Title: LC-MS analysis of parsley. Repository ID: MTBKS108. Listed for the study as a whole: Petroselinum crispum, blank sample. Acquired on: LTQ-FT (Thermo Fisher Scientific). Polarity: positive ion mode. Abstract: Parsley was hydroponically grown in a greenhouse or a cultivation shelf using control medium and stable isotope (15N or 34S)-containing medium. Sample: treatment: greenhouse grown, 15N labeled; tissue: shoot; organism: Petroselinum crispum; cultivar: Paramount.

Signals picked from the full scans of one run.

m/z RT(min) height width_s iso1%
280.9923 9.26 2.3e4 10 -
526.2272 9.29 3.2e4 12 -
1381.2833 9.29 2.4e4 11 -
480.4688 9.29 2.3e4 9 -
581.6160 9.32 3.6e4 10 -
526.2229 9.32 3.4e4 13 -
613.9273 9.32 2.9e4 10 -
736.7059 9.32 2.6e4 11 -
257.9767 9.39 4.9e4 19 -
581.5880 9.39 2.2e4 11 -
197.0406 9.41 3.7e4 9 -
442.0154 9.41 2.8e4 9 -
920.8536 9.41 2.2e4 24 -
526.2052 9.44 9.1e4 7 -
581.5937 9.44 9.0e4 7 -
650.0138 9.44 8.2e4 5 -
480.4479 9.44 6.6e4 9 -
613.9030 9.44 6.5e4 7 -
502.2877 9.44 2.8e4 7 -
334.8612 9.44 2.5e4 7 -
281.9935 9.47 2.5e4 22 -
192.0614 9.51 5.3e4 40 -
151.0346 9.51 4.2e4 12 -
282.9902 9.51 2.5e4 12 -
241.9994 9.54 1.0e5 17 -
208.0391 9.54 2.8e4 21 -
213.0174 9.57 5.5e4 17 -
480.4554 9.57 4.5e4 19 -
442.0209 9.57 3.5e4 23 -
243.0005 9.57 3.3e4 37 -
192.0610 9.57 3.0e4 19 -
409.2792 9.57 2.9e4 21 -
356.4702 9.57 2.6e4 17 -
334.8670 9.57 2.5e4 13 -
526.2170 9.61 1.1e5 19 -
650.0270 9.61 9.7e4 19 -
613.9170 9.61 7.9e4 20 -
167.0121 9.61 3.2e4 24 -
1004.5665 9.61 3.0e4 31 -
480.4869 9.61 2.6e4 19 -
